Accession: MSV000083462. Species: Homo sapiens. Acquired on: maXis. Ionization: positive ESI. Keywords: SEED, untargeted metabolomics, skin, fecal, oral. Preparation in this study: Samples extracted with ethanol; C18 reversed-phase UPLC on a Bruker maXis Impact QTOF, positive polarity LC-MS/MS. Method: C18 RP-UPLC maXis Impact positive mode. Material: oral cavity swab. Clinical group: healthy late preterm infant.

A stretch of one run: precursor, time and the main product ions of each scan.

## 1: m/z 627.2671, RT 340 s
(213.111,20) (227.127,41) (263.079,22) (439.165,39) (453.180,22) (457.177,29) (471.188,17) (624.034,100) (625.035,19) (627.268,88)

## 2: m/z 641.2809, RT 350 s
(227.127,53) (245.068,7) (263.079,18) (301.093,8) (337.233,7) (415.161,11) (453.179,66) (454.177,16) (471.189,39) (641.282,100)

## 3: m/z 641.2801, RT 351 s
(227.126,57) (263.077,30) (295.226,24) (331.187,22) (335.217,57) (415.160,17) (453.176,83) (454.179,19) (471.186,40) (641.282,100)

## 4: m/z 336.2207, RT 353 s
(105.032,100) (111.079,25) (149.060,66) (150.062,53) (197.010,32) (215.022,63) (217.073,25) (247.085,27) (294.240,60) (336.222,67)

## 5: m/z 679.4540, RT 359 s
(337.102,67) (338.104,15) (363.213,3) (365.134,100) (365.192,7) (365.227,12) (366.138,21) (367.142,4) (367.206,14) (679.455,64)

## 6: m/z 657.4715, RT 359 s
(149.058,10) (189.111,10) (227.127,17) (334.092,9) (337.102,57) (338.105,89) (339.108,100) (340.110,65) (469.043,22) (619.219,37)

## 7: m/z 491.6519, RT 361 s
(105.032,40) (149.058,62) (215.021,11) (285.063,9) (334.094,100) (335.097,12) (371.078,13) (389.087,9) (475.103,29) (476.106,8)

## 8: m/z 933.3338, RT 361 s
(469.044,8) (619.220,100) (620.223,35) (621.221,10) (622.221,2) (637.230,11) (638.233,4)

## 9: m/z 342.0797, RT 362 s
(95.048,7) (105.032,100) (149.058,61) (150.982,18) (163.074,13) (168.993,10) (195.008,10) (212.982,15) (238.998,21) (283.024,19)

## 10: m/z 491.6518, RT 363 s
(105.032,40) (149.058,60) (215.021,11) (285.062,9) (334.094,100) (335.097,12) (371.078,12) (389.087,9) (475.103,28) (476.105,8)

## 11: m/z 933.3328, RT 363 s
(469.044,8) (619.219,100) (620.223,34) (621.222,10) (622.224,2) (637.230,11) (638.234,4)

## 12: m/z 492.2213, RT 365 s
(105.032,48) (149.058,72) (215.021,15) (285.062,11) (334.093,100) (335.095,12) (371.076,15) (389.086,11) (475.102,31) (476.105,8)

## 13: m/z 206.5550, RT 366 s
(77.038,7) (95.048,10) (105.032,100) (106.037,9) (150.981,15) (160.989,16) (168.991,6) (179.000,24) (184.001,6) (197.010,68)

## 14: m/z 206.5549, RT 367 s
(77.037,23) (95.050,14) (105.032,100) (149.094,7) (150.979,11) (160.990,20) (178.999,48) (197.010,66) (198.011,7) (202.014,5)

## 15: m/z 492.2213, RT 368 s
(105.032,39) (149.058,65) (215.020,10) (285.061,9) (334.092,100) (335.096,8) (371.075,14) (389.084,9) (475.101,27) (476.105,7)

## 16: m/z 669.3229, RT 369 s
(337.099,14) (353.072,9) (353.195,10) (355.209,12) (371.205,33) (373.222,100) (374.224,25) (389.214,9) (391.232,35) (669.323,21)

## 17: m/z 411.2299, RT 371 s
(105.032,10) (119.084,7) (137.092,5) (147.113,6) (149.057,17) (157.098,6) (197.014,8) (215.018,5) (287.108,5) (411.231,100)

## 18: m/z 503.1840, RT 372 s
(99.042,2) (105.032,10) (149.058,100) (150.061,11) (193.083,4) (282.080,3) (337.125,2)

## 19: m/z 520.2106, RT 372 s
(99.042,2) (105.032,11) (124.998,3) (149.057,100) (150.061,9) (184.071,87) (185.075,4) (193.084,8) (334.092,3) (337.125,3)

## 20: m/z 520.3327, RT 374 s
(105.032,3) (124.998,4) (149.057,27) (150.061,3) (184.071,100) (185.074,6) (520.335,2)

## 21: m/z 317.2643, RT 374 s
(81.068,2) (95.083,3) (105.031,38) (106.035,3) (109.098,2) (149.057,100) (150.061,11)

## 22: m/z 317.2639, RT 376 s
(105.031,39) (106.034,3) (149.057,100) (150.061,10)

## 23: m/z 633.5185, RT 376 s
(141.126,25) (149.057,88) (155.140,19) (245.222,20) (263.232,28) (279.227,53) (281.244,78) (299.254,100) (300.255,22) (337.099,76)

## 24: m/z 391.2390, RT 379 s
(105.031,3) (123.078,3) (135.078,3) (149.057,8) (197.008,3) (229.071,5) (233.067,4) (263.069,3) (389.225,8) (391.240,100)

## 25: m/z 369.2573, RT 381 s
(93.068,35) (95.085,28) (105.067,25) (133.097,26) (135.114,24) (147.114,25) (151.108,100) (161.130,33) (179.141,51) (277.211,57)

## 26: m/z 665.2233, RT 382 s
(335.213,2) (337.099,65) (338.102,12) (339.103,2) (351.114,100) (352.117,21) (353.121,3) (371.206,2)

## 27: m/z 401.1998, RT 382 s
(105.032,15) (149.057,10) (163.072,5) (215.019,10) (247.080,6) (289.078,9) (345.137,36) (346.143,4) (399.301,10) (401.199,100)

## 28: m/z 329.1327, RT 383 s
(91.052,4) (105.031,30) (119.047,50) (120.049,3) (149.057,100) (150.059,6) (163.072,69) (164.077,4)

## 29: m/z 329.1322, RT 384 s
(91.053,3) (105.031,30) (105.068,2) (119.046,45) (120.050,3) (149.056,100) (150.060,4) (151.109,2) (163.072,61) (164.075,6)

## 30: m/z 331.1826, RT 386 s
(105.031,29) (119.047,9) (149.057,100) (150.060,11) (163.073,15) (164.077,2) (215.019,3) (331.182,6)

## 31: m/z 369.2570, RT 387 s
(81.031,36) (81.068,21) (95.048,28) (107.083,20) (133.099,24) (136.996,40) (151.109,100) (161.130,18) (165.124,30) (277.211,54)

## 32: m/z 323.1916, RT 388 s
(109.002,11) (136.997,100) (138.000,3) (155.007,13) (211.069,4)

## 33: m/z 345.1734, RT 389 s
(105.030,66) (106.033,4) (158.977,3) (163.072,54) (164.076,7) (215.039,10) (233.051,20) (289.112,49) (290.114,2) (345.173,100)

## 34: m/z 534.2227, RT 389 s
(105.030,9) (113.057,2) (149.057,100) (150.060,10) (193.082,9) (194.085,2) (351.139,2)

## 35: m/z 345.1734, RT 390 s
(105.031,100) (106.035,16) (149.057,6) (163.072,88) (164.076,12) (215.037,10) (233.049,16) (289.111,54) (290.112,6) (345.173,96)

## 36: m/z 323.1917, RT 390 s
(109.002,11) (136.997,100) (138.000,3) (155.006,14) (211.066,4)

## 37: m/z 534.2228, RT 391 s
(105.031,11) (113.057,5) (149.056,100) (150.059,9) (163.074,4) (193.083,8) (347.105,3) (351.139,3) (531.350,8) (532.356,5)

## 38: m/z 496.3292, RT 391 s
(86.094,5) (104.104,25) (124.996,7) (184.069,100) (185.072,6) (258.104,3) (313.267,4) (478.317,4) (496.329,18)

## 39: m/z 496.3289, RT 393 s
(86.094,6) (104.104,24) (124.997,7) (184.069,100) (185.073,6) (258.105,2) (313.266,4) (478.319,3) (496.329,16)

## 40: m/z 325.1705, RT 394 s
(98.982,44) (105.029,10) (107.083,6) (110.981,30) (136.997,39) (138.976,47) (156.987,100) (178.998,7) (197.008,9) (215.019,14)

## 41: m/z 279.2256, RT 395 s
(67.053,30) (81.068,83) (93.067,27) (95.083,100) (109.098,34) (121.098,23) (131.083,21) (184.068,16) (197.009,16) (215.018,31)

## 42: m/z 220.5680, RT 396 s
(77.038,12) (95.047,19) (105.031,71) (150.980,27) (160.988,11) (168.991,12) (178.996,24) (197.007,62) (215.018,100) (216.021,7)

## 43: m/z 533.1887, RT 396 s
(105.031,98) (163.071,75) (164.075,9) (215.018,14) (362.120,76) (363.122,9) (399.103,11) (503.126,100) (504.129,32) (521.136,12)

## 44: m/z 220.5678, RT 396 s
(77.037,13) (95.047,10) (105.031,78) (150.981,19) (160.985,20) (168.992,17) (178.997,32) (197.007,77) (215.017,100) (216.022,8)

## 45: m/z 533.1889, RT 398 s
(105.031,100) (163.071,77) (164.074,8) (197.007,9) (215.018,14) (362.119,74) (363.122,9) (503.126,97) (504.129,29) (521.136,12)

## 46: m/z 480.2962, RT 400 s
(95.084,7) (105.030,14) (135.114,6) (149.055,11) (155.008,6) (233.072,8) (308.287,14) (339.281,100) (340.284,31) (477.265,8)

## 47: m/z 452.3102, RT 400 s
(89.057,24) (111.041,13) (145.119,28) (155.066,100) (157.082,31) (163.128,41) (173.076,14) (217.101,14) (255.152,14) (317.188,25)

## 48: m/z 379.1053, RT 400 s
(105.030,53) (106.034,7) (149.059,3) (163.071,100) (164.075,14) (245.063,2)

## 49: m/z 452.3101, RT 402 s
(89.057,19) (105.030,11) (111.040,16) (145.119,27) (155.066,100) (157.082,19) (163.129,35) (173.077,16) (217.101,15) (317.189,22)

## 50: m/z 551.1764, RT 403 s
(105.030,11) (149.055,100) (150.059,10) (193.080,6)

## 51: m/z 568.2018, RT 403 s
(105.030,9) (149.056,100) (150.059,9) (193.081,11) (233.072,3) (381.082,2)

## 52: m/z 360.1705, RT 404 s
(105.030,97) (106.033,7) (163.071,100) (164.074,9) (178.997,3) (197.007,6) (215.016,11)

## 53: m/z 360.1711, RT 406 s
(105.030,100) (106.034,8) (163.071,100) (164.074,9) (178.997,4) (197.007,7) (215.017,11)

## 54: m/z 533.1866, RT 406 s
(105.030,87) (163.071,100) (215.017,12) (301.102,27) (362.118,72) (381.091,13) (399.101,48) (503.124,77) (504.127,23) (521.134,27)

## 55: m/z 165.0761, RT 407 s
(77.036,24) (95.046,33) (96.049,3) (105.032,100) (106.034,16)

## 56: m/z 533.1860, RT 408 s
(105.030,93) (163.071,100) (215.016,13) (301.101,27) (362.118,69) (381.090,14) (399.100,49) (503.124,79) (504.126,25) (521.133,24)

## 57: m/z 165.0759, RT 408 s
(77.036,24) (78.039,3) (95.046,34) (96.049,4) (105.032,100) (106.035,15)

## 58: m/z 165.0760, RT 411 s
(77.036,21) (78.039,2) (95.046,32) (96.049,4) (105.031,100) (106.035,15)

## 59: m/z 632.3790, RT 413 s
(89.056,70) (121.060,36) (124.076,28) (133.082,100) (177.106,45) (247.198,37) (291.222,31) (337.194,86) (355.205,30) (451.216,26)

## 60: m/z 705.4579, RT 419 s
(89.062,51) (121.068,34) (133.089,100) (177.117,48) (247.213,61) (291.240,40) (365.146,29) (702.434,96) (702.936,81) (703.439,41)

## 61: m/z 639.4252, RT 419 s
(89.062,44) (121.068,39) (124.084,19) (133.089,73) (177.117,38) (247.212,46) (291.240,31) (636.392,100) (636.894,70) (637.394,37)

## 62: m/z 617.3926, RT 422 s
(89.062,6) (121.068,6) (133.089,10) (247.213,7) (319.233,12) (540.020,6) (614.378,18) (614.879,11) (615.380,6) (617.387,100)

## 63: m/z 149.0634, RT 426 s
(77.041,38) (95.052,43) (105.038,100) (106.039,9) (110.085,5) (149.062,20)

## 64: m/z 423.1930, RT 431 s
(105.039,3) (180.996,3) (301.153,35) (302.157,4) (335.204,2) (353.213,5) (371.224,6) (420.296,29) (421.298,7) (423.193,100)

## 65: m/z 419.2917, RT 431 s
(105.037,4) (142.064,1) (155.074,2) (163.081,9) (164.084,1) (293.146,4) (301.152,4) (353.212,2) (371.226,3) (419.292,100)

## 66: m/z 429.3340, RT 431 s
(89.062,3) (123.121,1) (251.090,3) (277.107,1) (324.338,2) (353.210,1) (369.183,3) (406.276,1) (427.279,1) (429.334,100)

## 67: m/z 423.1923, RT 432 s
(153.000,3) (180.996,6) (301.153,30) (302.154,5) (335.202,3) (353.213,5) (371.223,12) (420.296,42) (421.297,12) (423.193,100)

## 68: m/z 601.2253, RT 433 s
(89.063,2) (133.090,4) (233.086,18) (234.089,2) (381.108,21) (382.112,4) (479.184,9) (480.186,3) (599.377,2) (601.225,100)

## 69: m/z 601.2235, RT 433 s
(89.062,3) (133.090,4) (233.086,18) (234.089,2) (381.107,19) (382.110,4) (479.183,13) (480.187,3) (599.375,3) (601.224,100)

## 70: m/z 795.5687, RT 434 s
(89.062,1) (133.089,1) (177.117,1) (792.621,1) (793.552,2) (795.570,100)

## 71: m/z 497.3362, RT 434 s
(89.062,8) (133.090,10) (144.080,3) (177.119,7) (277.108,2) (433.210,2) (494.328,27) (494.828,18) (495.332,8) (497.336,100)

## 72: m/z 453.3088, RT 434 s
(89.062,19) (133.089,16) (207.060,5) (251.062,6) (277.104,8) (428.283,6) (450.299,61) (450.799,42) (451.298,17) (453.308,100)

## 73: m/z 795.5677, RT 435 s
(89.063,1) (133.090,1) (792.620,1) (793.548,1) (795.569,100)

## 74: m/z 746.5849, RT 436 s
(85.104,11) (89.062,32) (133.089,100) (177.117,50) (221.146,13) (271.271,8) (315.300,10) (729.557,26) (730.561,9) (746.586,60)

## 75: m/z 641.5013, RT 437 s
(71.088,6) (85.102,13) (89.062,60) (113.135,7) (117.094,8) (133.089,100) (177.117,44) (178.119,6) (221.144,9) (639.422,39)

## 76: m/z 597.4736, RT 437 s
(85.104,17) (89.062,70) (133.089,100) (134.093,9) (149.065,10) (163.078,10) (177.118,49) (233.086,13) (381.106,17) (595.399,61)

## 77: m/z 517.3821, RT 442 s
(89.062,2) (133.090,2) (144.082,1) (177.117,1) (296.204,1) (494.325,1) (515.368,1) (517.385,100)

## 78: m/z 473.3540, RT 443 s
(89.061,2) (133.088,2) (177.119,1) (251.084,1) (277.104,1) (450.294,1) (473.357,100)

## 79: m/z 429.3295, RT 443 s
(89.062,2) (133.090,2) (207.059,1) (233.074,1) (251.085,1) (274.188,1) (277.103,1) (406.268,1) (406.774,1) (429.330,100)

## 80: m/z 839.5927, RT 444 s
(89.062,1) (133.089,1) (177.116,1) (835.635,1) (836.640,1) (837.579,1) (839.593,100)

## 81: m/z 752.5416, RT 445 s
(751.538,100) (752.542,39)

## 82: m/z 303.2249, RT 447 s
(71.015,21) (89.025,100) (90.030,3) (99.010,5) (117.019,2) (145.090,21) (149.054,2) (155.072,3)

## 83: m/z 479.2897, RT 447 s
(89.062,12) (133.090,15) (137.003,46) (191.015,17) (201.000,12) (219.011,100) (220.015,9) (237.022,11) (275.075,7) (293.087,10)

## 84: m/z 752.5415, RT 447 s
(751.538,100) (752.542,38)

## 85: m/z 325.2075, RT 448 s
(147.001,1) (149.052,1) (167.063,2) (179.001,1) (197.019,1) (205.023,2) (215.031,1) (233.075,1) (269.144,12) (325.208,100)

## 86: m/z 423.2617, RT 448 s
(134.987,9) (152.999,40) (162.983,31) (180.995,100) (181.998,4) (199.006,16) (237.059,5)

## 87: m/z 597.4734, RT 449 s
(85.103,14) (89.062,74) (113.135,8) (127.151,9) (133.089,100) (134.093,9) (177.117,42) (183.215,13) (384.257,29) (384.760,15)

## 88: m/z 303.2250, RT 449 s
(71.014,33) (89.025,100) (90.028,5) (99.011,8) (145.089,29) (205.016,3) (207.060,4) (249.050,5) (293.081,4)

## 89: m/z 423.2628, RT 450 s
(134.988,12) (152.999,47) (162.984,35) (180.995,100) (181.998,4) (199.006,15) (237.059,4)

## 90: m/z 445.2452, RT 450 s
(179.073,6) (259.042,5) (315.106,6) (333.117,4) (389.181,9) (443.347,100) (445.245,19)

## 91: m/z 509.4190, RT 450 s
(71.088,7) (85.103,15) (89.062,69) (133.089,71) (134.092,7) (177.116,24) (274.186,8) (296.201,100) (296.703,27) (297.206,6)

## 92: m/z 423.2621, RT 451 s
(134.988,11) (152.999,48) (162.983,36) (180.995,100) (181.998,4) (199.006,16) (237.059,4)

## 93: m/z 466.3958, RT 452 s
(71.087,13) (85.104,24) (89.062,100) (133.089,86) (152.999,14) (162.983,15) (177.117,25) (180.994,75) (199.005,18) (252.173,39)

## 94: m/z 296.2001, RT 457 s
(161.068,35) (163.031,32) (181.042,25) (183.082,23) (205.096,32) (207.060,58) (233.074,26) (251.087,69) (277.103,32) (296.201,100)

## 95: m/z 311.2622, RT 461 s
(95.051,3) (105.036,42) (107.089,3) (149.063,100) (149.137,3) (311.265,35)

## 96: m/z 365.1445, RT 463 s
(105.036,6) (207.057,4) (215.030,5) (243.106,7) (365.142,100)

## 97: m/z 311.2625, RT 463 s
(81.072,4) (95.087,5) (105.035,47) (121.104,7) (125.097,4) (135.119,5) (149.063,100) (149.135,5) (309.209,4) (311.263,20)

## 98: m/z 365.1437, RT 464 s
(174.993,4) (215.025,3) (243.102,5) (365.144,100)

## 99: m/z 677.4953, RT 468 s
(89.060,1) (133.090,1) (337.112,11) (338.116,2) (365.144,22) (366.146,4) (631.410,1) (675.475,1) (677.496,100)

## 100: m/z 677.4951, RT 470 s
(133.090,1) (337.112,15) (338.118,2) (365.144,30) (366.148,6) (367.151,1) (631.406,1) (675.432,1) (675.473,1) (677.496,100)

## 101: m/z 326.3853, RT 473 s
(71.087,1) (184.212,2) (186.195,1) (186.226,20) (187.229,2) (326.385,100)

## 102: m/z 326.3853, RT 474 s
(85.103,1) (184.211,2) (186.225,21) (187.230,2) (326.385,100)

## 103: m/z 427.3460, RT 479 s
(135.120,3) (243.176,4) (273.228,6) (311.302,7) (381.321,36) (382.325,7) (383.333,3) (425.311,3) (425.339,3) (427.345,100)

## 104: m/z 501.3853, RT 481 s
(107.089,1) (165.094,1) (289.258,1) (315.186,1) (498.376,1) (499.376,2) (501.386,100)

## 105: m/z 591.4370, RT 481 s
(411.370,100) (412.373,34) (413.375,6) (429.381,4) (589.439,38)

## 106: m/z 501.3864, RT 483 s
(121.066,2) (166.102,1) (289.261,2) (315.186,1) (337.162,1) (499.309,1) (499.373,4) (501.385,100)

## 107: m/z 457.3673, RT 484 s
(135.119,4) (175.152,6) (403.341,5) (421.354,51) (422.360,18) (437.349,16) (438.352,6) (439.367,16) (440.368,6) (455.360,100)

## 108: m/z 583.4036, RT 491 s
(117.092,3) (133.089,2) (267.160,2) (389.252,2) (505.349,2) (563.388,1) (580.401,2) (581.361,2) (581.406,2) (583.405,100)

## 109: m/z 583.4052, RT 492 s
(117.092,2) (175.136,2) (263.000,3) (264.003,2) (267.160,2) (389.255,2) (505.336,2) (580.393,4) (580.892,3) (583.404,100)

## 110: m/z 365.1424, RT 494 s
(95.092,5) (105.035,9) (157.102,5) (243.103,11) (365.144,100)

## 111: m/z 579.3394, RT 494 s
(180.993,43) (199.004,9) (219.009,8) (235.005,30) (237.056,8) (244.989,19) (263.000,100) (264.003,8) (319.064,14) (449.203,8)

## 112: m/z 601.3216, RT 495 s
(179.071,13) (259.039,15) (315.103,37) (316.106,5) (471.184,10) (499.252,10) (501.267,4) (527.247,16) (545.257,17) (601.322,100)

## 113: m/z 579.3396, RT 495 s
(162.982,8) (180.993,50) (199.004,8) (219.009,9) (235.004,36) (237.056,10) (244.988,20) (263.000,100) (264.003,9) (319.063,14)

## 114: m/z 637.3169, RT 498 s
(147.119,8) (337.029,27) (393.093,38) (394.097,7) (525.189,30) (526.193,8) (581.254,100) (582.257,28) (583.258,6) (637.317,35)

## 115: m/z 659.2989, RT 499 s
(85.103,1) (89.063,1) (582.258,2) (583.262,3) (601.319,3) (639.327,3) (656.467,2) (657.465,18) (659.301,100)

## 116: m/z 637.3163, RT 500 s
(147.119,9) (325.204,6) (337.030,30) (393.092,42) (469.126,8) (525.189,33) (526.192,9) (581.253,100) (582.255,30) (637.314,38)

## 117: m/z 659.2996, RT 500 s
(233.080,4) (656.491,6) (657.402,7) (657.464,19) (659.299,100)

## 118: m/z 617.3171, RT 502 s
(259.039,15) (269.140,21) (315.101,30) (393.977,14) (415.981,13) (476.000,18) (477.998,30) (540.015,81) (558.025,25) (617.316,100)
